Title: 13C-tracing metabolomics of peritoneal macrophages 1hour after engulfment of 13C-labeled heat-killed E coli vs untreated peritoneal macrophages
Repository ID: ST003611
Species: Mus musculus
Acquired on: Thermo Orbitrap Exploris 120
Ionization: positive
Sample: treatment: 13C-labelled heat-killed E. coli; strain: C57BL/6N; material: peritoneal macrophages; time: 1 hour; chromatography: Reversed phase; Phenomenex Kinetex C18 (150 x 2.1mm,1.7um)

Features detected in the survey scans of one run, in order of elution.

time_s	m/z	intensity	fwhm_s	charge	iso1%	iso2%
211	148.087	8.9e4	2	-	-	-
211	188.093	8.4e4	2	-	-	-
211	96.068	8.4e4	4	-	-	-
211	139.098	7.9e4	2	-	-	-
212	202.078	1.2e6	2	-	-	-
212	284.295	1.5e5	2	-	-	-
212	832.665	8.2e4	15	-	-	-
212	163.098	6.2e5	2	-	-	-
212	167.129	3.9e5	2	-	-	-
212	123.079	3.6e5	2	-	-	-
212	161.082	2.5e5	2	-	-	-
212	192.124	2.1e5	2	-	-	-
212	175.098	1.6e5	2	-	-	-
212	160.074	1.2e5	7	-	-	-
212	176.106	9.4e4	2	-	-	-
212	170.093	9.1e4	4	-	-	-
212	125.090	7.4e4	5	-	-	-
212	169.108	6.5e4	3	-	-	-
213	612.505	1.7e5	2	1	35	-
213	617.460	9.1e4	2	-	-	-
214	568.479	1.5e5	2	1	29	-
214	573.434	8.9e4	2	1	36	-
214	111.020	6.5e5	5	-	-	-
214	781.188	9.5e4	3	1	77	64
215	776.233	1.1e5	3	1	67	48
215	529.408	1.2e5	2	1	36	-
215	524.453	1.1e5	2	-	-	-
216	99.014	6.4e4	6	-	-	-
217	485.381	1.2e5	2	1	37	-
217	480.426	6.6e4	2	-	-	-
217	541.160	1.2e5	7	-	-	-
217	441.355	1.3e5	2	-	-	-
217	558.095	1.1e5	8	-	-	-
217	559.092	9.5e4	4	-	-	-
217	436.400	6.9e4	2	-	-	-
217	503.107	6.2e4	5	-	-	-
218	110.522	2.5e5	11	-	-	-
218	114.128	6.2e4	77	-	-	-
218	163.098	5.5e5	2	-	-	-
218	165.113	4.3e5	2	-	-	-
218	99.092	4.1e5	2	-	-	-
218	122.071	3.9e5	8	-	-	-
218	161.082	2.5e5	2	-	-	-
218	179.129	2.0e5	5	-	-	-
218	177.113	1.8e5	5	-	-	-
218	114.103	1.6e5	2	-	-	-
218	125.107	1.5e5	5	-	-	-
218	206.140	1.5e5	5	-	-	-
218	175.098	1.5e5	2	-	-	-
218	208.156	1.4e5	2	-	-	-
218	179.093	1.3e5	2	-	-	-
218	204.124	1.2e5	3	-	-	-
218	166.134	1.2e5	5	-	-	-
218	188.093	1.1e5	2	-	-	-
218	176.093	1.1e5	2	-	-	-
218	142.134	1.0e5	5	-	-	-
218	170.092	8.8e4	5	-	-	-
218	127.106	8.3e4	2	-	-	-
218	200.093	8.1e4	2	-	-	-
218	176.106	7.5e4	2	-	-	-
218	128.082	7.2e4	5	-	-	-
218	181.108	7.0e4	4	-	-	-
218	189.113	6.8e4	4	-	-	-
218	127.087	6.2e4	5	-	-	-
218	154.117	6.2e4	1	-	-	-
218	98.512	1.2e6	29	-	-	-
218	564.197	3.2e5	6	1	39	25
218	218.140	6.9e4	1	-	-	-
218	210.171	6.1e4	1	-	-	-
218	519.139	5.1e5	5	1	39	24
218	540.160	4.4e5	6	-	-	-
218	557.095	2.7e5	7	-	-	-
219	153.113	8.3e5	2	-	-	-
219	151.098	4.7e5	2	-	-	-
219	194.140	2.4e5	6	-	-	-
219	192.124	2.3e5	2	-	-	-
219	178.109	1.8e5	5	-	-	-
219	150.103	1.6e5	5	-	-	-
219	190.109	1.4e5	5	-	-	-
219	233.151	9.8e4	5	-	-	-
219	164.118	7.7e4	2	-	-	-
219	154.097	7.3e4	5	-	-	-
219	171.160	6.9e4	2	-	-	-
219	118.528	6.5e4	12	-	-	-
219	545.114	7.5e4	5	-	-	-
219	397.329	1.1e5	2	-	-	-
220	788.559	6.9e4	2	-	-	-
220	756.552	1.1e6	5	1	40	-
220	804.552	8.1e5	5	1	49	-
220	754.537	5.2e5	5	1	53	-
220	728.521	4.5e5	5	1	38	-
220	830.568	3.7e5	5	1	48	-
220	816.588	3.1e5	5	1	48	-
220	780.552	2.6e5	5	-	-	-
220	740.557	2.5e5	4	1	59	-
220	86.953	2.3e5	5	-	-	-
220	790.575	1.4e5	2	1	46	-
220	752.522	1.2e5	5	-	-	-
220	828.553	1.1e5	5	1	67	-
220	767.541	1.0e5	5	-	-	-
220	672.422	9.8e4	2	-	-	-
220	89.843	9.5e4	4	-	-	-
220	700.489	9.5e4	2	-	-	-
220	87.064	9.4e4	4	-	-	-
220	858.599	8.3e4	5	1	42	-
220	792.590	8.2e4	5	-	-	-
220	854.568	7.7e4	5	-	-	-
220	511.397	6.8e4	2	-	-	-
220	856.584	6.7e4	3	-	-	-
220	696.494	6.2e4	8	-	-	-
220	180.124	1.5e5	6	-	-	-
220	167.093	9.0e4	6	-	-	-
220	107.967	8.8e4	8	-	-	-
221	689.496	6.4e4	3	-	-	-
221	220.156	8.0e4	3	-	-	-
221	193.145	7.9e4	2	-	-	-
221	467.371	7.1e4	2	-	-	-
221	824.537	6.8e4	6	-	-	-
221	219.135	6.5e4	2	-	-	-
221	195.160	6.3e4	5	-	-	-
221	169.108	6.1e4	5	-	-	-
221	158.964	1.1e6	4	-	-	-
221	116.144	4.9e5	11	-	-	-
221	121.966	2.1e5	4	-	-	-
221	123.964	1.6e5	3	-	-	-
221	243.942	1.4e5	3	-	-	-
221	112.112	1.1e5	11	-	-	-
221	119.082	7.2e4	2	-	-	-
221	110.071	1.0e6	4	-	-	-
221	101.071	6.9e5	3	-	-	-
221	294.939	4.7e5	2	-	-	-
221	430.914	4.7e5	2	-	-	-
221	216.923	2.5e5	3	-	-	-
221	149.082	2.4e5	3	-	-	-
221	129.066	2.2e5	2	-	-	-
221	498.901	2.0e5	2	-	-	-
221	876.571	1.8e5	4	1	50	-
221	610.184	1.7e5	3	1	53	33
221	118.123	1.3e5	6	-	-	-
221	566.889	1.2e5	1	-	-	-
221	103.956	1.0e5	3	-	-	-
221	115.087	1.0e5	3	-	-	-
221	326.877	8.0e4	2	-	-	-
221	420.885	6.9e4	1	-	-	-
221	210.171	6.4e4	2	-	-	-
221	164.118	6.3e4	2	-	-	-
222	128.118	1.2e6	3	1	6	-
222	87.092	1.1e6	2	-	-	-
222	99.056	1.0e6	2	-	-	-
222	126.103	9.1e5	3	1	7	-
222	97.076	6.8e5	3	-	-	-
222	111.092	6.7e5	3	-	-	-
222	112.087	6.3e5	3	-	-	-
222	362.926	5.9e5	2	-	-	-
222	850.555	3.8e5	4	1	48	-
222	99.092	3.0e5	2	-	-	-
222	113.108	3.0e5	2	-	-	-
222	138.103	2.5e5	3	-	-	-
222	783.069	2.2e5	3	-	-	-
222	140.118	2.1e5	3	-	-	-
222	131.082	2.0e5	2	-	-	-
222	70.065	1.6e5	2	-	-	-
222	72.081	1.4e5	7	-	-	-
222	242.925	1.2e5	2	-	-	-
222	176.143	8.5e4	56	-	-	-
222	218.920	8.4e4	3	-	-	-
222	148.087	8.3e4	6	-	-	-
222	84.064	8.1e4	3	-	-	-
222	138.066	7.9e4	5	-	-	-
222	121.064	6.3e4	6	-	-	-
222	352.898	5.9e4	2	-	-	-
222	796.525	5.9e4	5	-	-	-
222	69.045	6.6e5	84	-	-	-
222	167.129	4.8e5	3	-	-	-
222	150.128	4.5e5	84	1	12	-
222	155.129	3.8e5	3	-	-	-
222	122.097	2.7e5	50	-	-	-
222	169.145	2.6e5	5	-	-	-
222	213.142	2.5e5	92	-	-	-
222	152.118	2.2e5	3	-	-	-
222	181.145	1.9e5	5	-	-	-
222	154.134	1.5e5	4	-	-	-
222	109.076	1.4e5	7	-	-	-
222	196.156	1.4e5	5	-	-	-
222	623.422	9.5e4	3	3	82	-
222	194.118	8.5e4	4	-	-	-
222	770.061	8.1e4	2	-	-	-
222	222.171	7.5e4	5	-	-	-
222	139.098	7.4e4	5	-	-	-
222	858.525	6.7e4	2	1	68	-
222	164.143	6.3e4	28	-	-	-
222	154.117	6.0e4	2	-	-	-
222	725.557	1.1e6	6	1	44	10
222	795.574	3.3e5	5	2	48	-
222	560.502	2.3e5	3	1	39	-
222	769.557	2.3e5	6	1	71	-
222	781.557	1.7e5	5	-	-	-
222	742.538	1.5e5	6	-	-	-
222	836.670	1.1e5	5	1	43	-
222	777.562	9.2e4	4	-	-	-
